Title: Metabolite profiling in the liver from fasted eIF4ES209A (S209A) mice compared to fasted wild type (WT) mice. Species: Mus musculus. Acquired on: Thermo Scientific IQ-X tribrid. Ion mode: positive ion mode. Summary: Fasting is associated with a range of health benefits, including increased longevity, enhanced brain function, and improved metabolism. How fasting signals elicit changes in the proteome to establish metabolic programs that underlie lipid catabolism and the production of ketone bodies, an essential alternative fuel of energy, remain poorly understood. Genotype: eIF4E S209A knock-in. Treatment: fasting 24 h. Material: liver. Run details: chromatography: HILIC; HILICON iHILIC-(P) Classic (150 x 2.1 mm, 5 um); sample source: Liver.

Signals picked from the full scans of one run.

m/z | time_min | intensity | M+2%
258.110 | 9.50 | 2.8e5 | -
132.077 | 9.50 | 2.5e5 | -
160.097 | 9.50 | 1.2e5 | -
110.071 | 9.50 | 9.3e4 | -
170.093 | 9.50 | 9.2e4 | -
396.198 | 9.50 | 7.9e4 | -
243.074 | 9.50 | 6.9e4 | -
347.168 | 9.50 | 5.9e4 | -
251.070 | 9.50 | 4.2e4 | -
359.086 | 9.50 | 4.0e4 | -
409.140 | 9.50 | 3.8e4 | -
323.669 | 9.50 | 3.8e4 | -
452.134 | 9.50 | 3.8e4 | -
127.039 | 9.53 | 3.4e5 | -
225.016 | 9.53 | 3.2e5 | -
243.027 | 9.53 | 2.0e5 | -
261.037 | 9.53 | 2.0e5 | -
207.006 | 9.53 | 1.4e5 | -
278.064 | 9.53 | 1.2e5 | -
375.116 | 9.53 | 1.2e5 | -
205.118 | 9.53 | 6.2e4 | -
283.019 | 9.53 | 5.9e4 | -
109.028 | 9.53 | 4.4e4 | -
319.133 | 9.53 | 3.8e4 | -
98.984 | 9.55 | 1.5e5 | -
108.056 | 9.55 | 5.8e4 | -
468.777 | 9.55 | 4.6e4 | -
304.162 | 9.55 | 3.9e4 | -
654.186 | 9.58 | 5.8e5 | 11
277.103 | 9.58 | 2.1e5 | -
162.113 | 9.58 | 1.6e5 | -
328.596 | 9.58 | 6.8e4 | -
132.066 | 9.58 | 3.8e4 | -
123.040 | 9.61 | 1.9e5 | -
571.000 | 9.61 | 1.7e5 | 19
97.991 | 9.61 | 1.4e5 | -
148.061 | 9.61 | 1.2e5 | -
627.950 | 9.61 | 7.1e4 | -
319.162 | 9.61 | 5.9e4 | -
148.097 | 9.61 | 5.6e4 | -
870.458 | 9.61 | 4.1e4 | -
547.000 | 9.61 | 4.1e4 | -
334.125 | 9.63 | 1.7e5 | -
290.099 | 9.63 | 5.6e4 | -
139.018 | 9.63 | 4.9e4 | -
137.059 | 9.63 | 4.5e4 | -
333.087 | 9.63 | 3.6e4 | -
116.107 | 9.66 | 4.4e5 | -
308.081 | 9.66 | 2.1e5 | -
319.114 | 9.66 | 1.1e5 | -
102.128 | 9.66 | 9.7e4 | -
263.088 | 9.66 | 9.5e4 | -
939.931 | 9.66 | 3.9e4 | -
98.096 | 9.66 | 3.7e4 | -
260.197 | 9.69 | 3.9e5 | -
233.125 | 9.69 | 1.8e5 | -
276.108 | 9.69 | 4.9e4 | -
940.093 | 9.69 | 4.7e4 | -
484.277 | 9.71 | 3.7e5 | 6
428.038 | 9.71 | 3.0e5 | -
127.123 | 9.71 | 6.0e4 | -
273.148 | 9.71 | 5.2e4 | -
174.040 | 9.71 | 4.5e4 | -
86.096 | 9.74 | 2.1e5 | -
766.064 | 9.74 | 7.5e4 | -
395.088 | 9.74 | 3.6e4 | -
292.114 | 9.77 | 4.7e5 | -
205.155 | 9.77 | 2.1e5 | -
262.140 | 9.77 | 1.4e5 | -
249.072 | 9.77 | 9.2e4 | -
82.675 | 9.77 | 7.5e4 | -
372.546 | 9.77 | 7.4e4 | -
134.118 | 9.77 | 7.0e4 | -
258.663 | 9.77 | 6.2e4 | -
82.677 | 9.77 | 5.2e4 | -
323.145 | 9.77 | 4.9e4 | -
76.076 | 9.79 | 1.9e5 | -
340.082 | 9.79 | 1.3e5 | -
290.146 | 9.79 | 1.1e5 | -
238.038 | 9.79 | 9.4e4 | -
123.057 | 9.79 | 6.5e4 | -
839.403 | 9.79 | 5.4e4 | -
307.125 | 9.79 | 5.3e4 | -
622.035 | 9.79 | 5.1e4 | -
323.182 | 9.79 | 3.7e4 | -
234.088 | 9.82 | 1.3e5 | -
680.927 | 9.82 | 1.2e5 | -
681.071 | 9.82 | 1.0e5 | -
681.213 | 9.82 | 9.8e4 | -
794.414 | 9.82 | 7.3e4 | -
681.500 | 9.82 | 5.7e4 | -
123.059 | 9.82 | 4.9e4 | -
794.247 | 9.82 | 4.8e4 | -
839.512 | 9.82 | 3.9e4 | -
839.443 | 9.82 | 3.7e4 | -
655.171 | 9.85 | 5.6e5 | 11
177.040 | 9.85 | 2.1e5 | -
681.356 | 9.85 | 8.2e4 | -
404.026 | 9.85 | 5.6e4 | -
141.018 | 9.85 | 5.2e4 | -
